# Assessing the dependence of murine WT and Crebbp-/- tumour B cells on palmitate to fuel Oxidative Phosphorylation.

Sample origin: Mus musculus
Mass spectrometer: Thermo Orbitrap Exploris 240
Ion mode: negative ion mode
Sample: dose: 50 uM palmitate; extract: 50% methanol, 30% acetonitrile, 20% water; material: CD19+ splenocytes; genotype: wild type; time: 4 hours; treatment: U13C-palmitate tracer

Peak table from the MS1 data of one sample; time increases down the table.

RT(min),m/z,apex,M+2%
2.42,107.050,4.1e4,-
2.42,295.264,3.5e4,-
2.42,160.077,3.5e4,-
2.42,226.036,3.4e4,-
2.44,135.971,6.0e5,-
2.44,94.066,5.2e5,-
2.44,185.155,2.7e5,-
2.44,199.134,1.6e5,-
2.44,225.186,9.2e4,-
2.44,227.165,8.9e4,-
2.44,211.170,7.8e4,-
2.44,255.197,6.8e4,-
2.44,213.015,4.3e4,-
2.44,221.046,3.5e4,-
2.46,129.092,2.7e5,-
2.46,213.186,2.3e5,-
2.46,276.932,1.0e5,-
2.46,330.171,6.8e4,-
2.46,135.089,3.8e4,-
2.46,134.047,3.8e4,-
2.46,196.098,3.7e4,-
2.47,91.022,5.9e5,-
2.47,196.025,2.0e5,-
2.47,189.132,8.7e4,-
2.47,162.982,8.0e4,-
2.47,137.024,6.6e4,-
2.47,105.046,6.5e4,-
2.47,294.179,4.5e4,-
2.49,312.172,1.1e5,-
2.49,203.155,8.4e4,-
2.49,227.129,6.8e4,-
2.49,392.032,6.2e4,-
2.49,191.119,5.9e4,-
2.49,329.159,4.8e4,-
2.49,339.254,4.7e4,-
2.49,180.078,4.2e4,-
2.49,697.291,3.9e4,-
2.49,791.543,3.7e4,-
2.49,271.192,3.4e4,-
2.50,179.989,2.4e5,-
2.50,273.076,7.1e4,-
2.50,197.958,6.5e4,-
2.50,272.093,3.4e4,-
2.52,115.030,4.2e5,-
2.52,198.954,2.3e5,-
2.52,214.135,2.1e5,-
2.52,293.176,1.6e5,-
2.52,342.135,1.4e5,-
2.52,163.015,1.0e5,-
2.52,167.054,8.9e4,-
2.52,786.529,8.9e4,-
2.52,166.050,8.0e4,-
2.52,261.113,7.9e4,-
2.52,742.540,7.7e4,-
2.52,83.025,7.2e4,-
2.52,262.145,6.7e4,-
2.52,332.065,6.0e4,-
2.52,858.608,4.0e4,-
2.53,311.169,5.8e5,-
2.53,209.013,3.6e5,-
2.53,328.155,1.7e5,-
2.53,871.655,1.3e5,-
2.53,133.077,1.2e5,-
2.53,79.957,1.2e5,-
2.53,152.072,1.1e5,-
2.53,792.538,7.8e4,-
2.53,844.571,7.6e4,-
2.53,418.187,7.6e4,-
2.53,246.057,6.3e4,-
2.53,188.952,5.0e4,-
2.53,365.088,4.8e4,-
2.53,172.106,4.6e4,-
2.53,164.984,3.8e4,-
2.53,774.544,3.7e4,-
2.53,285.207,3.7e4,-
2.53,189.092,3.6e4,-
2.53,808.596,3.5e4,-
2.53,848.599,3.4e4,-
2.55,381.203,6.5e5,-
2.55,386.182,4.4e5,-
2.55,171.012,3.6e5,-
2.55,763.561,3.5e5,-
2.55,339.200,3.1e5,-
2.55,265.148,1.8e5,-
2.55,116.929,1.4e5,-
2.55,235.121,1.0e5,-
2.55,275.093,8.3e4,-
2.55,221.155,7.0e4,-
2.55,138.988,6.0e4,-
2.55,210.077,5.0e4,-
2.55,826.662,4.8e4,-
2.55,768.547,3.5e4,-
2.56,154.087,2.7e5,-
2.56,297.153,2.2e5,-
2.56,165.021,1.5e5,-
2.56,239.093,1.0e5,-
2.56,461.160,9.7e4,-
2.56,80.012,6.8e4,-
2.56,240.927,6.2e4,-
2.56,108.009,4.8e4,-
2.56,141.021,4.8e4,-
2.56,201.150,4.2e4,-
2.56,779.614,4.2e4,-
2.56,82.043,4.1e4,-
2.56,358.129,3.7e4,-
2.58,325.184,5.6e5,-
2.58,154.041,5.3e5,-
2.58,873.671,2.8e5,-
2.58,325.156,1.8e5,-
2.58,182.989,1.4e5,-
2.58,210.114,9.1e4,-
2.58,448.212,8.1e4,-
2.58,153.992,8.0e4,-
2.58,795.668,6.8e4,-
2.58,229.145,6.7e4,-
2.58,313.239,3.6e4,-
2.60,437.267,6.5e5,-
2.60,242.176,6.4e5,-
2.60,115.004,6.2e5,-
2.60,297.134,6.2e5,-
2.60,239.140,6.1e5,-
2.60,140.025,3.9e5,-
2.60,436.283,3.8e5,-
2.60,227.092,3.4e5,-
2.60,223.061,3.3e5,-
2.60,661.387,3.0e5,-
2.60,464.314,2.9e5,-
2.60,241.072,2.6e5,-
2.60,112.986,2.5e5,-
2.60,225.077,1.9e5,-
2.60,193.051,1.8e5,-
2.60,269.103,1.8e5,-
2.60,252.135,1.7e5,-
2.60,460.328,1.7e5,-
2.60,382.206,1.4e5,-
2.60,194.119,1.3e5,-
2.60,219.114,1.3e5,-
2.60,690.422,1.2e5,-
2.60,598.373,1.1e5,-
2.60,351.145,1.1e5,-
2.60,162.031,9.3e4,-
2.60,524.278,8.6e4,-
2.60,293.151,7.9e4,-
2.60,243.160,6.6e4,-
2.60,190.016,6.1e4,-
2.60,147.093,5.6e4,-
2.60,267.109,5.1e4,-
2.60,211.010,4.8e4,-
2.60,255.088,4.6e4,-
2.61,570.341,7.3e5,-
2.61,582.341,6.9e5,-
2.61,185.082,5.8e5,-
2.61,73.030,5.7e5,-
2.61,171.103,5.7e5,-
2.61,85.030,5.6e5,-
2.61,452.278,5.2e5,-
2.61,213.077,5.2e5,-
2.61,143.071,5.0e5,-
2.61,98.025,5.0e5,-
2.61,199.097,4.8e5,-
2.61,113.061,4.1e5,-
2.61,199.061,3.7e5,-
2.61,599.321,3.2e5,-
2.61,260.129,3.1e5,-
2.61,542.346,2.9e5,-
2.61,205.051,2.6e5,-
2.61,241.145,2.5e5,-
2.61,397.198,2.4e5,-
2.61,185.046,2.4e5,-
2.61,435.252,2.4e5,-
2.61,127.076,2.1e5,-
2.61,215.092,2.0e5,-
2.61,326.125,1.9e5,-
2.61,254.103,1.8e5,-
2.61,159.066,1.8e5,-
2.61,169.087,1.8e5,-
2.61,317.124,1.7e5,-
2.61,187.134,1.7e5,-
2.61,344.150,1.6e5,-
2.61,183.102,1.6e5,-
2.61,215.129,1.6e5,-
2.61,223.109,1.5e5,-
2.61,177.056,1.5e5,-
2.61,211.098,1.5e5,-
2.61,270.098,1.5e5,-
2.61,213.113,1.5e5,-
2.61,258.114,1.5e5,-
2.61,94.030,1.4e5,-
2.61,173.082,1.4e5,-
2.61,197.082,1.3e5,-
2.61,267.233,1.2e5,-
2.61,191.071,1.0e5,-
2.61,201.113,1.0e5,-
2.61,311.162,9.3e4,-
2.61,298.130,9.0e4,-
2.61,240.088,8.2e4,-
2.61,83.014,8.2e4,-
2.61,131.071,8.2e4,-
2.61,151.040,8.1e4,-
2.61,168.067,7.5e4,-
